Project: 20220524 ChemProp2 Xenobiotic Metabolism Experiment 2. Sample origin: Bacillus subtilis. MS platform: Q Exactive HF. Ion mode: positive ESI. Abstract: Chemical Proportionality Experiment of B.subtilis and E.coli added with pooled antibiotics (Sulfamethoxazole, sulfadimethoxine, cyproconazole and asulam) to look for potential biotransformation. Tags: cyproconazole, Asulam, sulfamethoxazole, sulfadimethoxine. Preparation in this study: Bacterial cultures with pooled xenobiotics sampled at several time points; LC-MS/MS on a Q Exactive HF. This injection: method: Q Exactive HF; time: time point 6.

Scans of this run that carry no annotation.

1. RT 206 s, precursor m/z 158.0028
<mz>72.082 78.998 97.008 106.992 113.060 125.003 148.019</mz>
<intensity>4.0 9.6 31.7 22.6 3.1 100.0 3.6</intensity>

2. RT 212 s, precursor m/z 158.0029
<mz>72.082 78.998 97.008 106.992 113.060 125.003 148.018</mz>
<intensity>4.6 9.1 36.6 19.7 4.0 100.0 3.3</intensity>

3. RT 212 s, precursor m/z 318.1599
<mz>107.106 121.065 141.843 198.103 210.102 211.110 223.170 300.112 318.160</mz>
<intensity>2.7 5.8 2.4 5.7 3.3 6.5 8.4 45.6 100.0</intensity>

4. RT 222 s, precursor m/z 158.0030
<mz>72.081 78.998 97.008 106.992 113.060 125.003 148.018</mz>
<intensity>4.5 8.4 36.6 21.2 3.9 100.0 4.4</intensity>

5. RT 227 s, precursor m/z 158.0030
<mz>72.081 78.998 97.008 106.992 113.060 125.003 148.019</mz>
<intensity>3.6 9.1 32.8 21.7 4.3 100.0 3.6</intensity>

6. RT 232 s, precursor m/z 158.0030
<mz>72.081 78.998 97.008 106.992 113.060 125.003 148.018</mz>
<intensity>4.4 8.8 34.4 20.8 5.4 100.0 3.4</intensity>

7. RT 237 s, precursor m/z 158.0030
<mz>72.081 78.998 97.008 106.992 113.060 125.003 148.018</mz>
<intensity>4.7 9.0 35.5 22.9 3.7 100.0 3.7</intensity>

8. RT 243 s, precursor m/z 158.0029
<mz>72.081 78.998 97.008 106.992 113.060 125.003 148.018</mz>
<intensity>4.5 8.3 37.0 22.0 4.5 100.0 4.3</intensity>

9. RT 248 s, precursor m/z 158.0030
<mz>72.081 78.997 97.008 106.992 113.060 125.003 148.018</mz>
<intensity>4.6 8.1 33.8 21.3 4.5 100.0 4.0</intensity>

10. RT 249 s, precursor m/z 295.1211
<mz>69.071 70.041 71.038 71.044 127.012 128.016 140.992 141.995 295.121</mz>
<intensity>4.1 79.1 6.0 11.7 100.0 77.6 4.8 3.8 21.9</intensity>

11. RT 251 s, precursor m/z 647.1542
<mz>63.886 71.904 149.972 151.970 356.042 372.054 374.051 423.073 425.073 647.154</mz>
<intensity>4.4 4.5 12.7 15.4 6.0 32.7 70.0 5.7 19.0 100.0</intensity>

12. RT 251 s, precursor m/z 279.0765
<mz>59.985 80.948 112.010 125.911 205.076 219.057 233.071 251.051 251.081 279.075</mz>
<intensity>2.7 4.0 2.4 3.0 40.0 3.2 47.3 5.1 100.0 61.1</intensity>

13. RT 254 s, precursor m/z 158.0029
<mz>72.081 78.998 97.008 106.992 113.060 125.003 148.019</mz>
<intensity>5.1 9.3 38.3 22.3 4.7 100.0 3.6</intensity>

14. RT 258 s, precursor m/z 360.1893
<mz>58.061 60.960 224.781 224.803 329.384 360.189</mz>
<intensity>6.8 5.7 11.1 11.4 6.0 100.0</intensity>

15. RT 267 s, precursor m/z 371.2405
<mz>53.921 70.066 91.058 123.969 224.798 273.078 329.192 371.240</mz>
<intensity>4.8 12.2 7.8 6.3 15.9 5.4 13.0 100.0</intensity>

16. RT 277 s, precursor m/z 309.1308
<mz>50.049 57.063 80.948 138.867 192.993 303.335 309.130</mz>
<intensity>5.9 5.2 7.6 5.6 6.9 6.1 100.0</intensity>

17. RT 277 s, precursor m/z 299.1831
<mz>92.941 101.061 111.044 137.887 299.182</mz>
<intensity>6.3 7.9 11.3 6.0 100.0</intensity>

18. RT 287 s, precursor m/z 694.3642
<mz>51.714 57.070 59.830 64.343 74.097 87.861 98.825 103.782 220.439 549.223</mz>
<intensity>4.5 14.1 5.3 4.9 100.0 4.7 6.4 5.2 25.5 5.6</intensity>

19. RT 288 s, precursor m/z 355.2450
<mz>91.058 186.788 230.734 355.244</mz>
<intensity>12.6 6.7 5.5 100.0</intensity>

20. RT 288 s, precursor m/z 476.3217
<mz>73.948 87.044 91.055 133.101</mz>
<intensity>3.8 14.9 11.1 100.0</intensity>

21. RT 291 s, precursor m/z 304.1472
<mz>70.041 137.042 219.053 219.079 226.859</mz>
<intensity>100.0 29.1 7.9 10.7 2.7</intensity>

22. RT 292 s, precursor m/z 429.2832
<mz>91.058 219.754 219.781 255.722 387.230 429.282</mz>
<intensity>4.1 16.0 13.9 3.8 10.1 100.0</intensity>

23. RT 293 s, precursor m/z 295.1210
<mz>70.041 71.038 71.044 127.012 128.016 295.121</mz>
<intensity>100.0 7.5 15.4 15.2 11.3 11.0</intensity>

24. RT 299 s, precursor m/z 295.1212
<mz>70.041 71.038 71.044 127.012 128.016 295.121</mz>
<intensity>100.0 6.6 14.3 15.1 11.5 9.9</intensity>

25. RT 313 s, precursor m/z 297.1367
<mz>70.041 71.038 71.044 127.012 128.016 297.137</mz>
<intensity>100.0 7.9 16.3 10.8 7.1 6.7</intensity>

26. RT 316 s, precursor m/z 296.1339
<mz>68.900 70.041 127.012 133.064 134.058 134.068 296.134</mz>
<intensity>2.3 100.0 16.1 2.6 2.0 4.1 6.5</intensity>

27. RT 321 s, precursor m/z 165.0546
<mz>79.055 83.061 107.061 109.101 122.036 124.087 135.044 148.087 150.031 165.055</mz>
<intensity>2.8 2.6 2.1 1.9 6.8 2.7 2.2 2.7 14.8 100.0</intensity>

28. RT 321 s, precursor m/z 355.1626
<mz>91.058 136.149 183.821 204.063 208.847 224.810 271.068 322.730 349.317</mz>
<intensity>7.7 4.2 4.3 100.0 5.0 13.3 11.8 5.2 4.5</intensity>

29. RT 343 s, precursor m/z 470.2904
<mz>57.070 59.236 74.097 96.194 119.086 184.414 198.680 200.719 221.581</mz>
<intensity>11.1 2.9 100.0 2.9 8.2 2.4 2.5 2.6 12.2</intensity>

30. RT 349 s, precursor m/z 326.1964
<mz>153.003 155.019 171.014 194.030 221.102 237.097 303.180 303.325</mz>
<intensity>13.0 21.4 100.0 2.6 13.5 39.7 18.5 2.8</intensity>

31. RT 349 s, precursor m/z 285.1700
<mz>153.003 155.019 171.014 194.029 221.101 237.097</mz>
<intensity>8.5 21.2 100.0 2.9 6.8 16.4</intensity>

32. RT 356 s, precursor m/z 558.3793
<mz>51.972 57.070 74.097 88.018 89.060 104.099 133.101 133.868 303.327 446.912</mz>
<intensity>5.1 16.3 100.0 4.9 7.4 4.6 15.5 5.6 7.3 5.6</intensity>

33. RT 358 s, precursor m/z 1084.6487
<mz>286.113 365.253 387.232 453.243 498.266 558.289 728.456 896.462 914.480 1084.647</mz>
<intensity>41.6 23.2 14.9 44.2 64.1 28.9 23.6 13.7 13.5 100.0</intensity>

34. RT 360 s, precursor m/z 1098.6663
<mz>286.114 365.252 369.140 453.244 498.266 558.287 729.412 756.484 1080.659 1098.664</mz>
<intensity>20.1 18.1 10.9 23.4 26.3 19.1 11.3 17.4 12.6 100.0</intensity>

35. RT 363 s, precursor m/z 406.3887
<mz>57.071 74.097 89.937 120.091 217.863 217.890 275.783 303.340</mz>
<intensity>8.5 100.0 4.4 4.8 41.1 13.4 4.9 7.1</intensity>

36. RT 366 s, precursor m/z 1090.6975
<mz>281.184 334.245 391.268 405.284 477.268 689.483 735.465 760.518 832.501 1090.698</mz>
<intensity>6.9 11.0 6.2 24.3 11.2 6.7 24.7 14.8 14.5 100.0</intensity>

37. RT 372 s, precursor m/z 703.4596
<mz>138.914 218.081 218.107 296.806 303.338 673.359 703.460</mz>
<intensity>4.0 31.1 13.8 3.6 5.0 4.0 100.0</intensity>

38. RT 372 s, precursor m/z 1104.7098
<mz>303.341 334.247 391.267 405.282 463.253 477.266 735.461 774.526 846.516 1104.714</mz>
<intensity>14.4 7.8 12.1 20.8 8.7 9.1 33.3 12.9 11.0 100.0</intensity>

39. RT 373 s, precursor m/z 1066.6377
<mz>286.114 289.150 365.252 369.139 453.243 498.266 684.466 724.459 1048.627 1066.638</mz>
<intensity>13.6 11.9 18.1 16.9 11.2 12.1 13.6 29.7 28.7 100.0</intensity>

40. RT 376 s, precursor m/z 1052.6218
<mz>275.133 286.112 355.122 365.250 453.241 498.261 684.463 724.451 1034.609 1052.620</mz>
<intensity>9.5 11.6 14.7 22.4 11.0 12.9 10.3 18.1 26.3 100.0</intensity>

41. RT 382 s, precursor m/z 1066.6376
<mz>275.135 286.114 355.122 365.251 453.244 498.266 698.481 738.474 1048.628 1066.636</mz>
<intensity>9.4 10.8 11.8 17.7 13.5 12.4 12.4 21.1 28.4 100.0</intensity>

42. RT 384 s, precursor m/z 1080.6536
<mz>286.114 289.150 365.253 369.139 453.245 498.267 698.482 738.474 1062.642 1080.654</mz>
<intensity>9.6 11.2 16.9 14.1 9.6 10.9 12.6 26.3 27.6 100.0</intensity>

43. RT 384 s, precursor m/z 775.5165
<mz>184.073 218.088 218.114 303.327 348.032 376.023 412.174 603.365 676.954 775.517</mz>
<intensity>4.1 34.6 12.9 9.3 4.1 5.4 5.4 4.8 4.4 100.0</intensity>

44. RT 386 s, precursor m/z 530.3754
<mz>57.071 74.097 141.925 289.099 303.312 303.352 345.160 401.224 402.150 457.287</mz>
<intensity>11.9 100.0 2.6 6.6 6.3 5.9 14.1 36.2 2.6 8.0</intensity>

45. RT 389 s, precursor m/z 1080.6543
<mz>286.114 289.150 365.251 369.139 453.245 498.265 698.483 738.476 1062.645 1080.653</mz>
<intensity>12.2 10.0 14.8 15.2 9.9 8.6 13.6 22.2 26.5 100.0</intensity>

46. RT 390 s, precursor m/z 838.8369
<mz>90.977 158.964 226.951 294.939 303.320 303.355 311.237 362.924 756.626</mz>
<intensity>46.8 49.3 100.0 4.8 6.8 4.5 4.1 14.5 3.8</intensity>

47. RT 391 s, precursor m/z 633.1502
<mz>64.965 220.123 220.150 269.728 282.803 633.150</mz>
<intensity>3.8 11.2 12.5 3.9 3.9 100.0</intensity>

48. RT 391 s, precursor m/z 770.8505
<mz>84.923 90.977 123.014 158.964 224.831 224.851 226.951 294.941 362.927 655.117</mz>
<intensity>3.1 59.8 3.0 55.0 4.8 4.6 100.0 3.9 6.3 3.6</intensity>

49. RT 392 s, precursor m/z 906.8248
<mz>84.865 90.977 158.964 220.986 221.012 226.951 362.927 654.521 741.125</mz>
<intensity>4.6 47.8 54.6 10.2 13.0 100.0 22.8 4.8 4.9</intensity>

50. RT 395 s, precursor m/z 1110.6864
<mz>90.977 158.964 218.939 226.951 286.113 362.927 365.254 767.503 1092.672 1110.688</mz>
<intensity>13.4 20.8 39.1 45.5 11.8 15.4 11.2 14.0 15.3 100.0</intensity>

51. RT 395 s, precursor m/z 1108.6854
<mz>286.114 289.148 365.252 369.139 453.242 498.264 726.508 766.509 1090.676 1108.686</mz>
<intensity>10.7 8.3 11.6 19.1 11.6 9.0 10.9 23.8 27.9 100.0</intensity>

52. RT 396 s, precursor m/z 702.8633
<mz>90.977 158.964 226.951 256.069 303.308 303.345 362.925 594.728</mz>
<intensity>65.1 55.3 100.0 2.3 3.6 4.6 5.1 2.3</intensity>

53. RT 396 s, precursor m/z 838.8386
<mz>90.977 158.964 182.861 224.838 226.951 226.976 294.939 362.926 430.912 536.941</mz>
<intensity>48.5 50.7 3.2 7.0 100.0 5.2 4.9 19.2 5.5 3.3</intensity>

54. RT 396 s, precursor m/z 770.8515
<mz>83.016 90.977 158.964 226.951 226.977 294.938 303.318 362.924 597.263 720.715</mz>
<intensity>2.5 51.5 49.5 100.0 5.1 4.2 7.1 7.5 2.5 3.9</intensity>

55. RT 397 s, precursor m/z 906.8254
<mz>74.097 74.970 90.977 158.964 226.951 226.976 303.321 329.737 362.928 430.913</mz>
<intensity>4.9 4.0 43.4 54.6 100.0 6.3 6.5 4.0 20.2 10.0</intensity>

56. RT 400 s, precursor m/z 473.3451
<mz>64.978 211.892 218.039 218.064 303.323 473.344</mz>
<intensity>6.3 5.7 51.2 13.2 11.3 100.0</intensity>

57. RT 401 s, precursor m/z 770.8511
<mz>90.977 158.964 226.927 226.951 294.936 303.319 308.724 362.925</mz>
<intensity>60.6 57.5 5.1 100.0 3.7 6.8 2.3 7.7</intensity>

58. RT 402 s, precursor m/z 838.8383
<mz>90.977 158.964 217.805 217.830 226.951 294.936 303.337 362.925 430.912 733.323</mz>
<intensity>49.0 52.1 6.4 28.6 100.0 3.7 4.7 18.6 3.9 3.5</intensity>

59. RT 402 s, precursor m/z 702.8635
<mz>90.977 158.964 220.905 224.844 226.951 226.973 362.923</mz>
<intensity>72.2 60.9 2.1 5.2 100.0 2.1 5.2</intensity>

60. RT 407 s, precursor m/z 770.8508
<mz>90.977 158.964 218.927 226.951 294.937 303.330 362.925</mz>
<intensity>59.3 51.6 16.2 100.0 5.2 3.4 8.3</intensity>
